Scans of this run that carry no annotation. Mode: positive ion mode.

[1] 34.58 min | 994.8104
144.0588 (48), 184.9536 (60), 184.9692 (77), 192.9932 (50), 270.9750 (100), 288.9846 (98), 323.0603 (50), 642.7321 (52), 647.8586 (54), 914.8655 (78)

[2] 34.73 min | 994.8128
184.8718 (79), 184.8915 (61), 195.9765 (53), 270.9755 (60), 288.9848 (100), 306.7195 (54), 516.4747 (48), 598.9888 (50), 645.8085 (53), 777.3101 (51)

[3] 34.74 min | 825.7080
89.8771 (4), 321.1581 (4), 640.1674 (4), 711.6285 (4), 745.7407 (13), 825.7076 (100)

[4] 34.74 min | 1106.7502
112.0510 (100), 208.0730 (5), 435.1147 (4), 711.6680 (4), 1106.7488 (18)

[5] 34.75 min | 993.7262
148.9914 (3), 270.9744 (7), 288.9838 (14), 828.8459 (4), 993.7256 (100)

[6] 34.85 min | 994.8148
70.0660 (30), 131.0962 (37), 265.8721 (42), 288.9835 (100), 481.2455 (42), 639.0050 (51)

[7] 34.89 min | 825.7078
321.0993 (4), 443.0525 (4), 546.3081 (5), 745.7307 (13), 825.7088 (100)

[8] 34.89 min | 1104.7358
112.0510 (100), 185.9181 (15), 324.0604 (4), 443.3869 (4), 511.5424 (4), 647.9034 (4), 1104.7384 (18)

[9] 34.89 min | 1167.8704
85.1020 (9), 113.0000 (11), 155.0107 (18), 169.0270 (26), 187.0353 (9), 234.9763 (11), 248.9926 (100), 571.3151 (9), 603.3400 (22), 621.3544 (53)

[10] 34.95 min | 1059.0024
360.3241 (20), 406.3295 (100), 675.6622 (13)

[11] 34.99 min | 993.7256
70.9224 (5), 270.9749 (10), 288.9856 (14), 817.5221 (7), 825.4435 (6), 993.7270 (100)

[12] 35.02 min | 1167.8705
85.1018 (9), 113.0002 (12), 155.0104 (19), 169.0263 (28), 184.9296 (8), 234.9764 (8), 248.9925 (100), 589.3309 (14), 603.3412 (25), 621.3526 (65)

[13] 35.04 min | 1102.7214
112.0510 (100), 131.8528 (7), 184.9905 (6), 185.0060 (10), 185.0239 (8), 208.0734 (6), 261.0937 (6), 647.3400 (5), 733.9064 (5), 859.4041 (5)

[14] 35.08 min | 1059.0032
360.3239 (21), 406.3296 (100), 675.6635 (12)

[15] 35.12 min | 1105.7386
112.0509 (100), 113.0545 (8), 155.0103 (5), 161.1618 (4), 442.2242 (6), 547.7173 (6), 626.3822 (6), 638.0972 (6), 1105.7234 (21)

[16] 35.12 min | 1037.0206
303.3047 (6), 321.3156 (12), 338.3420 (100), 384.3466 (8)

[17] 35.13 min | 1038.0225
112.0511 (68), 159.1942 (8), 309.7715 (6), 317.2862 (6), 321.3149 (8), 338.3044 (9), 338.3424 (100), 339.3463 (69), 384.3439 (7), 385.3539 (7)

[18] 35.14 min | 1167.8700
113.0005 (12), 155.0107 (21), 169.0263 (35), 184.9398 (11), 184.9549 (10), 234.9771 (15), 248.9928 (100), 585.3304 (9), 603.3421 (21), 621.3524 (55)

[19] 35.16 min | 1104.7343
112.0510 (100), 208.0719 (6), 324.0627 (6), 478.0626 (5), 1054.7987 (4), 1104.7321 (19)

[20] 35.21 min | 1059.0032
360.3242 (20), 406.3296 (100), 675.6635 (15)

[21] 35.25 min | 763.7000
65.0064 (8), 121.0323 (11), 139.0425 (58), 184.9675 (8), 184.9820 (9), 401.3454 (13), 419.3554 (100), 595.3582 (5)

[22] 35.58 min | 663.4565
184.7982 (4), 383.1401 (8), 439.2041 (26), 495.2663 (100), 551.2503 (5), 551.3299 (68), 607.3914 (78), 663.4525 (58)

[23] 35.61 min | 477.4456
81.0704 (13), 95.0861 (12), 109.1018 (13), 123.1168 (8), 135.1170 (13), 137.1329 (10), 149.1325 (8), 203.1809 (7), 231.2111 (9), 477.4457 (100)

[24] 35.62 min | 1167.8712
85.1018 (9), 113.0003 (11), 155.0110 (18), 169.0261 (27), 234.9771 (9), 248.9926 (100), 267.0028 (8), 589.3277 (7), 603.3420 (24), 621.3520 (53)

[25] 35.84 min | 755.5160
78.0649 (10), 80.0143 (10), 184.9409 (36), 261.2567 (12), 326.2651 (14), 395.1746 (15), 480.4835 (14), 755.5118 (100)

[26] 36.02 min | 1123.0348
184.7855 (4), 360.3244 (21), 406.3293 (84), 639.0145 (4), 739.5668 (6), 739.6946 (100), 740.6938 (6)

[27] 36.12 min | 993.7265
184.9757 (10), 184.9926 (12), 191.8588 (4), 270.9741 (11), 288.9854 (18), 317.1363 (4), 364.9067 (5), 423.4961 (5), 643.1100 (5), 993.7271 (100)

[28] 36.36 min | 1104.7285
97.0290 (4), 103.0531 (5), 112.0509 (100), 208.0722 (6), 219.1499 (12), 326.7041 (6), 551.9508 (5), 1104.7239 (16)

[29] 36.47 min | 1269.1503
303.3040 (9), 321.3165 (9), 322.3175 (6), 338.3417 (100), 339.3449 (46), 384.3456 (8), 385.3516 (5)

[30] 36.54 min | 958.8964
71.0864 (7), 74.0973 (100), 190.8668 (7), 310.8175 (7), 370.7559 (7), 651.4521 (6)

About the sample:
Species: Halapricum desulfurican
MS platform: Q Exactive
Study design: Intact polar lipids of haloarchaea isolated from hypersaline lakes were profiled by LC-MS/MS. Each species or strain was run once, so the design compares organisms without replicates.
Strain: HSR12-1
Material: archaeal cells, intact polar lipids
Data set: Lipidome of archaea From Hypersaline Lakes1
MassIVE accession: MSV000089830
